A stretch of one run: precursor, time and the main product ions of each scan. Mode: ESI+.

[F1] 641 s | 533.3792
87.0657:18 115.0794:16 160.1564:11 191.1961:15 199.1243:18 224.8372:11 226.9478:12 254.2398:14 281.2906:28 282.2783:100 284.9987:12 290.8071:14 302.1121:11 304.9451:13 310.3146:15 329.3179:11 348.2959:11 357.1741:12 367.9808:12 378.2910:16 379.2862:15 461.2654:13 465.3517:13 471.0857:11 487.3257:14 489.3289:11 489.3728:13 491.4023:14 508.3354:13 517.4430:11 530.4567:14 531.3259:21 531.3755:21 531.4810:17 531.6982:12 533.3801:73

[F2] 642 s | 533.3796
90.9741:16 107.0875:16 107.9636:13 112.0921:18 132.0948:12 176.0678:11 184.8909:12 188.1133:11 204.9704:11 216.9735:14 218.9179:14 240.9745:11 247.1109:11 254.2491:11 264.2253:12 281.2964:21 282.2780:100 299.3036:13 305.2122:12 308.3110:12 339.8149:14 371.2406:11 378.3040:12 387.1185:17 388.2223:11 389.2453:12 395.3363:11 403.2331:11 433.4133:11 468.3370:12 473.4052:14 518.2116:13 518.4333:12 530.8605:15 531.3859:41 533.3826:25

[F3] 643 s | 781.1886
80.9483:15 87.0402:15 88.0757:16 101.0929:16 109.8431:18 122.9572:18 157.1142:14 169.0462:16 216.9312:15 223.0638:31 256.1545:18 268.0130:15 282.1898:21 285.0018:18 286.1238:15 326.9962:14 327.9662:16 350.2311:17 355.0744:25 356.0657:56 357.0737:23 357.1099:15 371.0994:19 373.0904:21 417.2200:16 429.2906:14 430.0833:21 447.1329:19 463.2633:18 473.3575:15 561.4061:15 762.5933:16 777.5183:16 778.4843:19 779.5035:17 781.1844:100

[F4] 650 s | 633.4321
90.9761:8 99.0803:8 128.9019:6 190.0514:9 194.0238:6 203.1190:7 217.1509:7 221.1147:8 233.9079:6 269.8746:8 279.0961:7 293.2086:6 339.1736:7 347.1206:7 352.9561:6 357.0762:7 375.1732:8 396.7368:10 409.1833:15 410.1837:9 447.2413:7 464.7724:11 465.2657:6 480.3684:7 501.0155:6 520.2863:7 521.3047:43 522.3112:10 523.3143:8 523.4926:10 594.5176:8 619.6382:8 630.4940:7 631.3982:9 631.4600:7 633.4313:100

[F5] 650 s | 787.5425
149.1325:9 157.1266:9 194.1429:9 200.0988:9 216.9371:9 217.0454:11 229.1349:11 252.9733:12 276.0722:9 277.1668:12 279.1459:11 285.1530:11 297.2836:9 306.2098:11 325.3004:8 326.8728:10 340.8344:10 359.1980:8 457.1372:11 497.8391:10 528.3706:9 533.7856:10 546.5092:9 559.3918:11 563.5987:15 700.5057:9 702.6541:11 727.5247:17 728.5247:10 729.5386:8 756.9989:9 783.4857:8 784.1870:9 784.3762:9 785.5106:12 787.5387:100

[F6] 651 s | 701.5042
87.0489:12 132.1050:7 133.0882:10 184.8891:10 195.1469:7 200.1157:10 223.8961:9 226.8686:7 307.7423:8 309.0620:9 327.1640:8 334.9331:10 340.8234:8 342.2158:8 375.1907:11 376.3369:9 378.8207:8 431.2433:8 433.3472:7 437.7947:10 460.3116:8 466.1709:8 471.3529:8 542.9321:7 559.5379:14 589.3020:14 590.3912:13 623.0375:8 644.3542:10 645.3625:21 683.0531:8 697.7042:7 698.4589:10 698.9741:16 699.4834:9 701.5046:100

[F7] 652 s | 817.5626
87.0434:11 117.0898:11 135.0886:13 145.0843:13 177.1225:12 219.0091:13 247.0890:13 281.1056:12 283.1145:34 283.1591:12 290.3629:12 293.1693:19 318.1389:17 318.2187:12 319.1591:12 320.1468:12 371.0070:14 467.2960:14 483.9958:14 496.2922:12 591.4934:12 647.5007:12 648.0894:12 704.4520:18 735.4675:12 756.5214:16 756.5530:19 757.5294:11 759.4949:15 761.5151:13 813.5774:11 814.5383:74 815.0343:77 815.5367:52 816.0497:19 817.5672:100

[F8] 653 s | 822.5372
87.0488:42 117.1033:24 121.0621:28 132.1015:32 175.1325:33 203.1244:24 215.1370:24 236.1507:24 240.9218:27 247.0894:24 263.0920:26 283.1224:44 284.1276:28 291.2169:23 323.1144:23 333.1778:30 371.1636:30 379.1802:25 386.8405:26 394.3167:33 409.7576:25 478.3107:22 487.3248:27 506.3151:25 533.3257:22 570.8893:23 587.5431:26 647.4563:23 706.2781:22 707.4567:24 727.8527:23 739.5482:36 818.5605:44 819.5151:100 820.5374:52 822.5384:91

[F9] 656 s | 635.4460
65.0361:3 136.1210:4 142.0592:3 205.1525:3 242.8466:5 249.1085:4 283.2579:4 299.1543:4 310.3022:4 313.1870:3 318.9886:3 332.9240:4 344.0051:4 348.1322:3 371.8688:3 372.3750:4 393.1730:4 403.3087:3 409.1919:7 410.1777:6 411.2034:5 430.2900:4 471.0678:4 496.1990:3 520.8394:4 521.3073:17 522.3064:8 523.3212:28 524.3300:9 579.3875:4 579.4952:5 587.3818:4 588.4689:3 627.7006:4 633.4343:51 635.4476:100

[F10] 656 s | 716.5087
107.0093:12 149.0547:12 166.1007:20 176.0414:12 186.1227:15 190.1308:16 237.2274:13 239.0895:13 256.0813:12 256.1353:13 265.2505:13 272.2243:16 279.1523:18 282.1830:17 292.1915:13 320.2146:15 335.2198:31 346.2357:12 369.7787:14 391.2807:21 393.2557:13 474.3093:17 477.3143:14 494.6901:14 515.3959:14 519.3724:20 549.4779:16 560.4267:14 562.4380:13 575.4995:13 577.5162:16 603.3889:16 710.5748:13 711.5449:12 713.4659:18 716.5131:100

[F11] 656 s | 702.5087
87.0637:25 115.0729:20 117.0883:26 133.0900:21 162.0460:25 175.1314:47 176.0704:29 231.1402:20 233.1696:22 240.1666:22 258.1660:25 260.1326:22 290.2036:20 294.0566:26 302.6994:24 314.2169:20 316.1792:20 327.1746:20 329.2165:27 335.2131:22 371.0987:24 374.8688:23 389.3549:20 413.2339:23 438.2521:23 438.3062:23 444.2570:22 541.3117:20 554.5782:24 563.4987:27 590.3801:26 622.0699:20 635.4515:40 681.1732:22 699.6066:23 702.5089:100

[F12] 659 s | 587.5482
176.0678:6 186.1228:8 191.0255:6 191.1327:8 210.1829:9 215.0584:6 216.9312:8 219.0591:7 233.1727:6 260.0861:8 260.1630:7 263.1245:7 283.2661:6 307.1602:6 309.7752:6 318.9958:9 358.3959:6 359.2695:7 366.8488:7 385.1770:7 395.0043:6 396.3092:7 498.1185:6 530.9829:6 534.3827:6 553.3713:7 584.4013:8 584.4590:7 585.4584:7 585.5166:7 585.5570:7 587.5461:100

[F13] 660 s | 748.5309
175.0353:8 182.0812:7 200.0887:11 200.9461:7 216.9208:7 226.9541:7 247.0984:8 262.7603:7 280.9922:7 294.1995:8 340.2110:9 341.2125:12 351.2290:9 357.1438:7 402.2637:7 409.7661:7 420.3282:8 451.2948:7 506.3472:7 508.4052:7 524.2751:7 531.2258:7 533.4228:7 554.4007:21 559.9847:7 576.3583:9 576.3905:7 666.3849:7 666.5341:14 667.5312:17 668.5215:9 687.4780:8 688.5115:41 689.5205:11 690.5133:8 748.5319:100

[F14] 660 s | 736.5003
89.0598:18 101.0310:15 117.0970:15 118.0951:16 121.0973:14 163.0675:15 164.0060:16 191.0695:14 193.0845:28 195.1719:13 209.0806:16 212.0518:15 235.0921:16 235.1134:16 237.0756:28 239.0898:54 240.0996:14 257.0996:20 269.1020:26 279.0891:23 289.2022:15 293.1720:36 449.2194:14 521.3071:14 563.3061:15 563.3533:16 622.3671:17 623.3762:15 629.8091:16 673.4590:18 674.4654:19 675.4766:16 712.9619:15 733.4899:84 734.5040:68 736.5057:100

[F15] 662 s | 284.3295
118.0734:27 132.1267:31 146.0557:14 148.0106:18 156.8950:27 160.0380:26 166.1126:25 175.0620:35 183.0681:18 184.1078:24 186.0542:21 188.0796:23 189.0770:15 201.0736:30 202.0815:49 203.1133:23 204.0039:19 212.1270:22 213.1068:14 214.1120:20 217.0785:22 222.8622:19 223.1709:21 240.2314:15 241.2369:15 242.1300:17 242.2829:29 245.0869:15 280.9989:12 284.3305:100

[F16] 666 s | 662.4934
50.0250:8 138.0530:7 162.1675:7 176.1495:7 197.1123:10 203.1273:8 206.1531:8 206.9273:10 211.2072:7 228.1278:8 245.2144:7 255.2326:9 261.1675:8 295.1928:7 314.2064:9 323.0489:9 359.3108:9 387.2826:9 390.7211:11 404.2554:7 415.2650:9 420.1160:8 420.3095:10 421.3096:9 438.2496:11 448.3137:12 510.5610:13 528.9142:9 550.3685:14 551.3727:13 552.3889:7 561.2929:7 601.4492:10 603.5767:8 660.4786:12 662.4941:100

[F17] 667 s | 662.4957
87.0544:6 90.9759:6 97.0643:6 121.0621:7 133.0835:6 135.0029:5 175.1324:7 177.1216:7 195.1744:6 200.1266:6 216.9184:6 247.0981:7 308.1919:6 311.2953:6 320.1788:6 337.1583:6 371.1558:9 417.2439:6 420.3063:11 421.3083:7 429.8032:7 460.2531:6 477.3139:6 486.2413:6 497.3240:8 520.3082:6 523.4741:9 532.4170:6 538.6028:9 550.3674:18 550.4564:7 551.3682:6 565.3832:7 607.1516:6 609.3922:6 662.4949:100

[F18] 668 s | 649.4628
113.1299:4 149.8615:4 151.0367:5 167.0708:7 190.1207:6 193.0511:4 211.0575:9 213.0761:10 229.0675:13 230.0714:7 267.1510:4 276.1624:8 283.2023:5 286.1440:12 287.1335:6 304.1543:6 322.1711:9 350.1564:6 406.2200:5 423.1915:5 435.2814:5 462.2855:5 475.3052:6 490.3429:8 535.3179:17 535.3890:4 536.3136:7 536.3583:8 537.3358:18 538.4061:5 587.4184:4 589.4332:7 646.4137:5 647.4476:78 647.5928:5 649.4635:100

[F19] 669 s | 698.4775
87.0424:67 88.0477:68 117.0882:81 133.1018:90 173.1512:63 175.1456:60 177.1111:66 188.0695:68 200.1177:61 203.1272:60 215.1457:76 231.1975:100 233.1689:66 243.1734:86 251.2118:82 311.2953:86 312.3344:60 341.1865:60 374.2684:60 389.2684:74 394.7393:68 402.2831:69 460.9145:69 512.0659:68 559.4996:58 561.1419:87 566.3055:66 597.4627:60 615.6013:66 630.0329:67 632.0904:58 643.2143:58 677.4113:93 678.4413:72 688.5237:75 696.6746:58

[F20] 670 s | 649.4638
148.0403:2 183.0628:4 185.0812:4 193.0510:5 195.0658:5 213.0761:19 214.0815:4 222.1624:2 229.0708:3 283.2628:2 286.1366:2 286.1671:3 304.1577:2 322.1638:3 335.2060:2 378.2153:3 406.2178:5 407.2056:3 409.2552:2 411.9783:2 425.2159:3 426.2162:3 477.3199:5 535.3237:6 537.3384:18 538.3415:6 581.2770:2 587.4312:3 589.4470:4 590.4446:4 591.3952:2 645.0868:2 646.4177:3 646.4974:2 647.4469:39 649.4634:100

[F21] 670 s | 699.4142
87.0443:8 115.0708:6 117.0884:6 175.1326:7 186.1364:7 197.1180:12 206.8874:7 215.1605:7 233.1727:6 241.1011:6 247.1671:6 264.0864:6 267.2813:8 281.1389:7 311.2921:14 352.2542:6 355.0656:6 357.1438:6 381.7902:6 392.9210:6 394.8819:6 447.3212:6 449.3669:8 469.1371:6 496.8194:6 497.3380:7 511.2570:6 550.5831:6 564.4579:6 570.3438:6 615.0003:7 657.5162:6 679.4158:6 694.6357:7 696.5756:6 699.4108:100

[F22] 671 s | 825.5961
175.0406:34 221.1176:32 231.0255:36 232.8996:32 260.1596:29 260.1855:34 265.1050:40 306.1672:51 332.1448:35 339.1080:31 352.1748:100 353.1839:30 354.0661:34 380.1993:40 434.0840:28 480.3160:29 550.3126:28 558.9033:29 560.9683:28 561.4109:29 564.4248:34 587.9919:28 610.4731:48 661.4471:30 718.4380:47 757.4544:28 769.5455:47 770.5485:63 788.0271:39 791.5076:35 797.9018:34 821.6115:31 823.1597:29 823.5657:54 824.0612:29 825.5953:97

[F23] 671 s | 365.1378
49.9350:60 80.9500:56 175.0115:92 184.1670:60 184.8829:81 210.8952:46 213.1617:76 223.0936:63 236.8264:72 252.8846:65 299.1543:45 305.1619:76 324.3400:54 346.1913:42 347.1906:38 349.3312:50 363.1570:100 363.2043:53

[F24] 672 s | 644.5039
57.9599:20 80.9464:21 95.0866:21 98.9239:38 137.0549:21 165.0586:32 167.0695:33 177.0529:21 194.0486:44 195.0618:21 196.0670:22 211.0565:39 211.0699:25 213.0754:100 214.0788:37 215.0758:21 222.1563:20 227.1290:29 258.1691:24 283.2626:23 303.1768:21 304.1482:39 309.1316:20 311.2919:22 350.1826:25 350.3425:27 391.2831:31 423.1955:21 499.1436:20 535.3192:89 537.3349:42 537.3920:25 577.5920:24 587.5486:22 641.4056:38 641.9605:24

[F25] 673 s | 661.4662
153.0910:9 169.0926:9 196.1310:9 214.1205:12 233.9107:10 244.8440:10 245.0338:10 248.9453:11 249.1931:11 251.0953:10 270.2205:11 290.9354:13 296.9714:9 297.2128:15 303.8035:10 309.2687:11 312.1587:12 322.1953:10 352.2352:9 355.3424:10 419.3460:11 459.2302:11 477.3124:28 489.3060:22 510.5547:14 511.3058:10 523.4569:14 549.3347:16 595.4478:11 601.4373:11 603.4285:10 658.4950:15 659.3417:9 659.4648:9 659.6316:10 661.4663:100

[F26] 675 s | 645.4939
100.1397:12 147.0399:13 169.1056:12 170.9590:11 178.1498:12 193.0550:18 195.0634:44 211.0589:48 213.0733:100 214.0809:12 218.9267:11 229.0987:21 230.0716:12 231.0829:15 252.8752:11 274.2518:12 304.0082:12 305.1704:14 322.1670:12 391.2827:21 392.2863:14 393.2913:13 405.1897:16 423.1991:21 424.2079:17 475.1280:11 475.3023:13 477.3152:23 532.3575:12 535.3226:58 536.3279:19 537.3995:11 540.1561:14 586.0235:11 589.4415:46 590.4552:19

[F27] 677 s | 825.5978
82.9458:12 105.0606:16 118.0800:14 270.1577:12 287.1875:14 294.1890:13 300.1835:12 301.1659:13 305.1497:12 312.1872:12 317.2331:13 317.2656:13 334.1627:13 361.9612:13 373.1620:13 380.2265:13 388.9434:14 389.2095:13 392.1766:18 420.2470:12 428.8070:16 444.2447:12 455.2775:13 456.5551:13 476.3640:15 477.3226:24 540.3690:13 572.3967:14 653.4447:15 661.4752:13 744.4821:13 744.5472:13 821.5325:17 823.5532:14 823.5997:16 825.5930:100

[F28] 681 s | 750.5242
113.1320:14 117.0904:12 162.1016:13 216.9252:14 220.1401:15 235.0980:14 246.9982:14 251.0900:57 251.1237:12 252.0898:13 253.1094:20 273.0645:12 284.8104:13 299.1473:13 306.1469:13 309.1560:12 337.1082:13 464.2538:15 524.2838:12 575.3439:15 599.0284:13 634.4216:22 635.4103:14 636.3873:12 637.3943:15 683.4344:13 687.4682:15 688.5060:16 690.4918:14 746.4571:13 746.5425:35 747.1090:12 747.5012:100 747.6105:24 748.5228:81 750.5232:43

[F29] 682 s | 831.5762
124.0884:20 126.0559:21 134.0877:19 151.1126:25 157.1178:23 175.1326:20 186.1174:20 200.9517:19 203.1246:19 235.1500:21 275.0689:19 281.1322:18 291.2205:21 295.1178:19 337.1458:21 366.1486:20 391.2440:35 447.2917:25 477.3138:19 479.3161:19 489.3020:21 495.2299:24 536.8578:20 562.2921:19 580.4098:21 665.4666:21 746.8704:19 768.5330:24 770.5698:20 774.5499:26 828.5656:59 828.6512:20 829.4855:20 829.5825:46 829.8105:19 831.5862:100

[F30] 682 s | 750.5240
52.0386:12 117.1077:9 118.0886:11 157.1241:12 176.0678:10 186.1418:9 200.9630:11 205.0785:11 206.0904:9 223.0965:14 243.1333:11 248.2089:10 251.0900:66 252.0933:36 269.0993:22 291.1391:9 293.1014:10 300.9899:10 389.8808:9 395.1702:9 436.3400:10 442.2691:9 463.2335:9 464.2296:10 590.3755:12 595.3950:10 596.9677:9 635.1784:12 686.5156:12 690.5112:9 746.5409:19 747.5004:100 748.5072:79 748.6628:9 748.8439:10 749.0220:13

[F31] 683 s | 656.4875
135.0009:13 138.1347:12 159.9702:12 177.1140:13 181.1287:20 192.1097:13 192.1411:11 225.0728:13 225.0936:12 264.1188:14 265.1255:12 275.1647:12 291.0851:11 296.8760:13 298.0245:11 314.1820:17 319.0670:12 319.9980:12 320.1135:11 332.9752:13 375.1541:11 423.8694:14 432.2442:19 433.8607:13 434.2517:14 436.3819:12 473.0421:13 478.3199:14 501.9907:13 519.3619:13 544.3676:18 545.3620:15 546.3749:13 573.2248:12 654.1159:12 656.4844:100

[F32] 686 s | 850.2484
63.8839:12 130.1554:12 131.0368:12 132.1062:12 142.0830:13 167.0543:12 223.0643:20 223.1027:13 239.1174:14 281.0473:18 282.0497:17 285.0024:16 292.9636:12 297.0811:18 299.0615:37 301.0537:21 337.0867:15 355.0686:100 356.0670:64 357.0707:18 359.0267:30 360.0260:18 371.1002:75 372.1005:39 373.0943:20 429.0867:32 430.0892:30 432.0835:12 467.3005:13 469.8178:13 656.5262:13 683.4156:12 808.0078:29 808.1829:12 846.5617:12 846.6411:14

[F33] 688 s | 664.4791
117.0712:5 160.0934:4 197.0818:4 225.0721:7 226.0789:4 233.1759:4 247.8178:5 268.2964:4 319.2126:4 336.2442:4 343.7732:4 406.0405:4 458.0729:4 491.3140:4 510.5531:14 511.5838:4 512.5653:5 533.9971:4 551.3563:5 562.5333:4 568.1765:4 597.9933:6 601.4431:4 602.4458:4 606.7316:4 621.4280:4 655.3417:5 660.4983:10 661.3657:4 661.4609:100 661.6315:5 662.4659:52 662.6034:7 662.6509:4 662.7723:4 664.4808:32

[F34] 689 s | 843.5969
156.9473:14 180.9896:16 186.1229:15 200.1227:16 203.1273:18 216.9401:16 233.1728:13 243.2822:13 249.1652:19 261.2031:19 282.1465:15 301.8978:14 309.2228:17 310.9206:18 311.0082:13 317.2161:13 321.2153:13 356.2091:13 393.2365:20 395.0242:14 411.2283:14 459.1287:17 503.2965:15 507.2869:16 513.3624:14 553.3529:15 564.4487:16 570.0165:14 720.4874:15 763.6866:14 783.5856:26 784.6066:21 811.5887:15 839.7200:18 841.6030:13 843.6015:100

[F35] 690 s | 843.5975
111.0590:12 132.1016:14 162.9076:11 167.9212:12 175.1484:13 201.1264:13 203.1218:14 215.1401:13 215.1809:16 216.9253:11 223.8842:10 261.1740:11 273.1830:20 339.0311:12 341.1904:18 354.8895:14 364.1694:10 405.3075:11 423.2758:14 429.2928:14 493.3868:10 515.3509:14 547.9368:11 568.0956:12 589.3230:14 649.4564:12 677.3964:11 682.0610:17 762.6067:25 764.6589:14 783.5946:14 784.5695:23 807.5101:11 807.5723:12 840.5896:17 843.6010:100

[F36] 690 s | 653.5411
87.0415:10 107.0546:9 145.0986:10 176.1179:9 192.1402:11 216.1940:10 216.9224:11 218.1147:12 225.0779:10 226.0788:8 230.9680:11 236.1265:8 238.1500:8 264.1226:100 264.1649:13 265.1236:19 275.9895:10 282.1335:28 283.1390:9 299.2989:9 311.1833:9 335.0894:8 353.2473:9 372.1412:8 394.2500:10 400.1254:9 410.9742:8 423.4108:8 432.2334:20 434.2538:16 479.2970:9 525.4167:8 544.3647:21 546.3804:19 614.9904:10 651.5468:24

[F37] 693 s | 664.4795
87.0452:15 106.0737:15 175.1353:16 194.8832:13 197.0789:12 207.0691:14 209.0749:12 225.0727:59 226.9513:12 243.0912:15 243.2078:12 254.3094:12 255.2359:15 282.3101:12 295.1964:12 302.2121:13 341.9216:13 369.1943:13 417.2933:12 458.0813:14 473.3014:12 489.3177:18 510.5688:17 538.5859:19 544.4571:12 549.3397:16 550.3453:14 551.3455:16 551.8900:13 601.4553:12 603.4514:18 627.3570:17 661.4608:82 661.5415:14 662.4714:66 664.4811:100

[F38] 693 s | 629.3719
57.9449:8 107.9665:14 117.0927:10 141.0919:11 148.0009:9 153.1059:8 174.0138:8 175.0308:9 208.1475:12 216.9225:10 226.9509:9 282.2800:9 293.1779:13 298.0312:12 302.1741:10 304.8165:7 313.1996:7 374.9957:9 385.2161:8 409.8024:14 413.1897:10 427.2031:8 439.3767:9 465.3428:8 467.2961:13 475.2885:9 496.2834:9 515.3556:13 547.3553:9 554.3680:9 607.5591:8 625.9039:8 627.4003:14 627.4799:8 627.5085:10 629.3691:100

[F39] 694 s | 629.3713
104.8489:11 122.1013:10 132.0994:10 144.0828:12 146.9990:8 161.0204:13 162.0480:10 166.1204:9 176.0626:17 223.0612:11 242.8422:9 260.1664:8 262.1711:9 267.1450:7 271.1106:9 271.2448:9 273.0813:9 317.0002:10 329.1916:9 369.7906:8 392.0508:7 411.9624:8 417.3219:8 424.1436:11 425.3604:13 459.4312:8 487.8699:8 498.3755:8 520.2367:10 559.5053:8 586.4026:9 619.4159:9 622.6558:8 627.3177:11 627.3921:9 629.3723:100

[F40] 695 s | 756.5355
107.9740:12 115.0751:11 117.0884:14 134.0256:12 177.0691:13 181.0485:13 182.0288:15 203.1304:11 219.1181:16 225.8996:13 243.9503:17 246.1370:11 251.0862:11 260.1664:13 265.1116:11 274.1599:13 276.1549:12 292.7561:11 320.1544:14 349.8446:14 392.3010:13 406.2769:13 425.3112:14 474.0458:14 486.2203:14 489.1358:12 508.3801:14 511.5899:15 530.4474:14 570.3251:14 689.0048:11 690.9943:14 696.5071:17 697.5155:12 752.6182:14 756.5383:100

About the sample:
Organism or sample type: Pseudomonas aeruginosa
Acquired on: maXis
Preparation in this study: Isolates grown on Todd Hewitt agar plates, extracted and analyzed by LC-MS on a maXis qTOF.
Medium: Todd Hewitt agar
Material: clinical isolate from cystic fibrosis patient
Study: CF Strains Todd Hewitt Agar
MassIVE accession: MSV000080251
